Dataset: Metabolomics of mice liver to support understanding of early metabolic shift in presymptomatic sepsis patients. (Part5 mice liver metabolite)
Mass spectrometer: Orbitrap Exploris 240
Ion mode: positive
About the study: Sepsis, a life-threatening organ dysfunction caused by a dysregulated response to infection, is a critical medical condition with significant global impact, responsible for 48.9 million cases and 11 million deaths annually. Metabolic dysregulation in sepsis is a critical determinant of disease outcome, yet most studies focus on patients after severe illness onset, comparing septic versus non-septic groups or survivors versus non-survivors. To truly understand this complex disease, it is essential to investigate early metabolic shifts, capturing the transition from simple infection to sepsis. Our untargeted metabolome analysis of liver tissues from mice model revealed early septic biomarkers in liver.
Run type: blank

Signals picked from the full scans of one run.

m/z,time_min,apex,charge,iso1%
574.313,5.52,9.0e5,-,-
401.185,5.52,7.0e5,1,21
573.306,5.52,6.2e5,-,-
156.104,5.52,5.3e5,-,-
137.087,5.52,4.9e5,-,-
173.130,5.53,4.8e6,-,-
243.183,5.63,5.4e6,2,28
485.359,5.63,8.1e5,1,28
316.212,5.63,7.1e5,1,19
302.196,5.66,5.3e5,1,16
118.086,5.67,9.7e5,-,-
80.049,5.67,6.1e5,-,-
195.123,5.68,7.1e6,1,8
89.060,5.68,8.4e5,1,4
133.086,5.68,7.1e5,1,6
384.772,5.75,1.2e6,2,49
118.086,5.75,9.6e5,-,-
132.958,5.79,1.1e6,-,-
150.969,5.79,6.8e5,-,-
269.159,5.80,4.9e5,1,12
132.958,5.89,1.1e6,-,-
384.772,5.90,1.3e6,2,45
256.850,5.90,5.1e5,3,44
316.212,5.91,5.7e6,1,17
253.128,5.92,6.6e5,1,10
239.149,6.00,9.3e6,1,10
132.958,6.00,1.2e6,-,-
118.086,6.00,9.7e5,-,-
256.175,6.00,7.9e5,-,-
80.049,6.00,6.0e5,-,-
133.086,6.00,5.8e5,-,-
132.958,6.07,1.2e6,-,-
300.199,6.10,1.3e6,2,35
599.390,6.11,7.7e5,1,37
225.121,6.13,7.0e5,1,12
159.065,6.15,4.1e6,1,8
199.058,6.15,2.1e6,1,7
316.212,6.16,1.1e7,1,18
132.958,6.16,1.2e6,-,-
118.086,6.18,9.5e5,-,-
117.055,6.19,1.6e6,1,6
155.154,6.21,6.7e6,1,10
300.200,6.22,4.5e6,1,8
283.175,6.22,3.1e6,1,13
599.390,6.22,9.1e5,1,36
300.700,6.22,7.8e5,2,47
132.958,6.28,1.2e6,-,-
441.788,6.32,1.2e6,2,51
358.207,6.32,5.7e5,1,16
130.159,6.35,2.1e6,1,9
114.091,6.36,2.8e6,1,5
327.201,6.36,1.2e6,1,16
344.228,6.37,3.7e6,1,15
272.186,6.39,1.2e6,1,15
402.233,6.43,6.9e5,1,20
388.254,6.49,5.5e6,1,21
205.083,6.49,1.1e6,1,14
117.070,6.49,8.7e5,1,10
118.086,6.49,8.5e5,-,-
371.228,6.49,5.5e5,1,21
430.244,6.50,5.0e5,-,-
227.175,6.51,3.4e6,1,13
446.260,6.52,4.9e5,1,20
174.149,6.54,8.3e5,1,9
432.280,6.58,3.0e6,1,21
385.136,6.59,6.3e5,2,46
476.307,6.66,2.4e6,1,22
430.244,6.69,3.8e6,1,24
132.958,6.70,1.4e6,-,-
520.333,6.72,2.1e6,1,25
275.113,6.73,7.6e5,1,12
186.149,6.73,6.2e5,-,-
357.215,6.74,7.2e5,2,37
340.259,6.75,6.5e5,1,19
564.359,6.78,1.5e6,1,28
132.958,6.78,1.3e6,-,-
315.105,6.78,5.9e5,-,-
193.143,6.79,6.4e5,1,11
608.385,6.83,1.0e6,1,27
170.118,6.84,3.7e6,1,10
210.110,6.84,7.0e5,1,9
188.128,6.84,6.6e5,1,10
194.115,6.87,1.9e6,1,6
226.141,6.87,9.8e5,1,11
173.117,6.87,7.1e5,1,8
172.133,6.88,2.2e6,1,10
155.107,6.88,1.1e6,1,9
652.412,6.88,7.2e5,1,33
159.065,6.90,6.1e6,1,7
236.113,6.90,4.7e6,1,9
267.131,6.90,2.5e6,1,12
200.128,6.90,1.7e6,1,11
245.150,6.90,5.9e5,-,-
241.068,6.90,5.3e5,-,-
696.438,6.91,4.7e5,-,-
217.107,6.92,6.8e6,1,11
173.081,6.92,7.3e5,-,-
276.181,6.94,1.2e6,-,-
379.249,6.96,6.6e5,2,32
219.063,6.98,5.1e5,-,-
